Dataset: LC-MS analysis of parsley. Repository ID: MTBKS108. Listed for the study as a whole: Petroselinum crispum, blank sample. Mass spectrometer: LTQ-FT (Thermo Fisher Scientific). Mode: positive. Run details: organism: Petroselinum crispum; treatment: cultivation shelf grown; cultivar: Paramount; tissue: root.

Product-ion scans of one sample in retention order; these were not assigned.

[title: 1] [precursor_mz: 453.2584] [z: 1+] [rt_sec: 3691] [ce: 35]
404.2850 ... 22
435.3431 ... 100
436.2500 ... 8

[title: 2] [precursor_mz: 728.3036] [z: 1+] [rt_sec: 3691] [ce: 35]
238.1198 ... 8
256.0811 ... 5
274.1550 ... 26
401.2687 ... 7
419.3309 ... 14
437.1048 ... 7
580.3822 ... 5
598.3422 ... 4
644.3714 ... 27
674.3918 ... 13
692.3843 ... 21
710.2846 ... 100

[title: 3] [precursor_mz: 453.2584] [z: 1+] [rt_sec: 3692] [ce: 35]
404.2038 ... 23
405.2762 ... 10
435.3672 ... 100
436.2824 ... 56

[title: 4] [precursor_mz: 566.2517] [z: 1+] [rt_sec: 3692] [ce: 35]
271.1500 ... 6
273.1497 ... 7
275.2756 ... 6
293.2968 ... 11
316.2288 ... 8
401.3228 ... 19
404.2415 ... 7
419.2709 ... 62
436.8364 ... 15
437.4451 ... 34
473.3101 ... 12
491.3820 ... 11
547.7709 ... 18
548.3762 ... 100

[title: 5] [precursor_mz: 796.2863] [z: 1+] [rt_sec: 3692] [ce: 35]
504.3168 ... 6
523.2617 ... 6
546.2657 ... 6
564.3740 ... 9
574.3581 ... 16
575.4035 ... 9
592.3515 ... 46
649.3574 ... 54
666.7364 ... 6
667.3478 ... 100
721.3044 ... 13
778.4666 ... 12

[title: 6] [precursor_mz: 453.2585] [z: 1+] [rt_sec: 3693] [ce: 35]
404.2093 ... 28
435.3130 ... 100
436.1679 ... 8

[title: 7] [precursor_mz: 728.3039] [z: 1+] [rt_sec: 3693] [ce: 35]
238.0909 ... 13
256.0827 ... 7
273.3403 ... 5
274.1061 ... 29
401.3683 ... 6
419.3682 ... 13
437.1510 ... 9
580.2864 ... 7
598.3354 ... 7
644.3299 ... 28
674.4318 ... 15
692.4302 ... 19
710.3218 ... 100

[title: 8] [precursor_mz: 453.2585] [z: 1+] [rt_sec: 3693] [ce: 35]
404.2645 ... 22
405.3662 ... 8
435.3255 ... 100
436.2869 ... 45

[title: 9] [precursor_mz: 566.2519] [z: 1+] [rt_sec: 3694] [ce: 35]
271.1259 ... 6
273.1829 ... 5
275.2134 ... 6
293.2733 ... 6
316.2784 ... 6
401.2677 ... 17
404.2821 ... 7
419.2739 ... 51
437.1624 ... 37
473.3702 ... 9
491.3260 ... 13
548.2822 ... 100

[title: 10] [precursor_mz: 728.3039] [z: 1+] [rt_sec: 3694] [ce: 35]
238.1807 ... 8
256.0348 ... 5
274.1251 ... 21
401.3481 ... 4
419.2771 ... 11
437.1702 ... 7
644.3371 ... 22
674.3461 ... 10
692.2640 ... 16
710.2672 ... 100
711.3775 ... 5

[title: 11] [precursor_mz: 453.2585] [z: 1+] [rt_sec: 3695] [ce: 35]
404.1831 ... 22
435.3701 ... 100
436.3858 ... 6

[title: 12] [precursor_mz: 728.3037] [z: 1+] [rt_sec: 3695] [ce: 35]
238.0019 ... 9
256.1682 ... 7
273.9932 ... 30
419.3327 ... 12
437.1934 ... 8
644.3408 ... 26
674.4883 ... 12
692.3154 ... 16
710.3099 ... 100

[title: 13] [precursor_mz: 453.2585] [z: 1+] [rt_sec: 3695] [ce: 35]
404.2217 ... 24
405.3708 ... 7
435.3282 ... 100
436.3105 ... 47

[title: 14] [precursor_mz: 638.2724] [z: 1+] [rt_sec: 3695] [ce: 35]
216.0354 ... 5
217.0125 ... 18
233.0786 ... 5
251.1361 ... 12
273.1268 ... 6
287.1472 ... 6
316.2656 ... 8
346.2723 ... 6
404.3516 ... 16
473.2894 ... 59
491.3511 ... 52
576.5352 ... 5
602.3655 ... 5
620.3420 ... 100

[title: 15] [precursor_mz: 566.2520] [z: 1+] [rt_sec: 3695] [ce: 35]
271.1697 ... 6
273.2277 ... 6
275.2665 ... 5
293.2943 ... 6
316.2838 ... 7
401.3328 ... 15
404.2259 ... 8
419.3060 ... 51
437.3607 ... 33
473.3000 ... 11
491.3770 ... 12
548.2746 ... 100

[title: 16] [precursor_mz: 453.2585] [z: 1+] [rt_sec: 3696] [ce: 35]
404.1654 ... 24
435.3237 ... 100
436.2786 ... 7

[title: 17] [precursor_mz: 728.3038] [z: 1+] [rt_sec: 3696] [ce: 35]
238.1538 ... 11
256.0751 ... 6
274.1106 ... 28
401.3412 ... 6
418.5084 ... 5
419.3742 ... 11
437.0438 ... 11
644.2862 ... 35
674.3868 ... 15
692.3351 ... 20
710.2491 ... 100

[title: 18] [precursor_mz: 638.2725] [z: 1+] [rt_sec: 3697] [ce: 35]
216.1373 ... 5
217.1134 ... 15
232.9356 ... 7
251.0916 ... 12
273.1512 ... 6
275.2504 ... 6
287.1425 ... 5
316.2155 ... 10
346.2625 ... 7
404.2961 ... 16
473.3538 ... 69
491.3461 ... 55
576.4822 ... 6
620.4136 ... 100

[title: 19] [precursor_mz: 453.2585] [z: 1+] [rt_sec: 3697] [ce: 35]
404.3004 ... 21
405.3584 ... 6
435.3458 ... 100
436.2989 ... 38

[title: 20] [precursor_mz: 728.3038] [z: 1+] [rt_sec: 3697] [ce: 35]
238.1258 ... 7
256.0871 ... 5
274.0527 ... 24
401.2961 ... 5
419.3163 ... 13
437.2940 ... 7
644.3499 ... 22
674.3421 ... 10
692.2857 ... 20
710.3011 ... 100
711.3898 ... 11

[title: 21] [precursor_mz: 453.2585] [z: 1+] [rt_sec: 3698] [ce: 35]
403.6971 ... 5
404.3797 ... 18
435.3289 ... 100
436.1931 ... 7

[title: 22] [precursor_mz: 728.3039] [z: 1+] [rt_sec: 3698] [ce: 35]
238.0986 ... 11
256.1058 ... 5
274.1489 ... 33
401.3307 ... 8
419.3259 ... 14
437.0266 ... 10
644.3398 ... 33
674.3834 ... 16
692.3113 ... 21
710.2628 ... 100

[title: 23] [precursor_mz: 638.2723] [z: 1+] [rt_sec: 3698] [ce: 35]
216.0765 ... 4
217.0587 ... 15
233.1529 ... 5
251.0850 ... 11
273.0739 ... 6
287.1547 ... 5
316.1980 ... 12
346.1653 ... 7
404.3346 ... 16
473.3004 ... 69
491.3358 ... 48
576.4285 ... 5
602.4033 ... 5
620.4263 ... 100

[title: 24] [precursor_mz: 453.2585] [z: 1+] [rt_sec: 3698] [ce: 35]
404.2967 ... 19
405.2697 ... 9
435.3523 ... 100
436.2993 ... 55

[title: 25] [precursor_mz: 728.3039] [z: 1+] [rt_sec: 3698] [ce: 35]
238.0590 ... 8
256.1444 ... 5
273.9868 ... 27
401.3224 ... 5
419.3466 ... 12
437.2521 ... 8
644.3290 ... 22
674.2908 ... 12
692.3061 ... 17
710.2952 ... 100

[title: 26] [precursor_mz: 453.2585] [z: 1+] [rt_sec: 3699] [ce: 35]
404.3101 ... 18
435.3554 ... 100
436.2035 ... 6

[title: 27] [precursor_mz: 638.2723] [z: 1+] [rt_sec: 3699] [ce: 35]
217.1218 ... 17
233.0858 ... 5
251.1817 ... 11
273.1945 ... 5
287.0947 ... 4
316.2762 ... 9
346.1168 ... 6
404.3366 ... 18
473.3246 ... 65
491.3817 ... 48
576.4966 ... 6
620.3113 ... 100

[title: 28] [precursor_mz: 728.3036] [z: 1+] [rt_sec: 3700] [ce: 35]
238.0609 ... 9
256.0780 ... 6
274.1584 ... 28
401.2745 ... 6
419.2775 ... 14
437.1343 ... 9
644.3946 ... 29
674.4557 ... 14
692.2880 ... 17
710.2531 ... 100

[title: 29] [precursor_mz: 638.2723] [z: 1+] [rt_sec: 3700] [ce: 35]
216.0186 ... 6
217.1454 ... 20
251.1299 ... 14
273.1642 ... 6
316.2682 ... 9
346.2346 ... 7
404.2511 ... 21
473.3108 ... 63
474.3537 ... 17
491.2690 ... 54
492.3478 ... 13
576.4086 ... 5
620.3890 ... 100
621.4872 ... 26

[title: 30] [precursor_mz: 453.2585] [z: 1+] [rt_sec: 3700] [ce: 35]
404.3069 ... 21
405.3248 ... 7
435.3247 ... 100
436.3042 ... 51
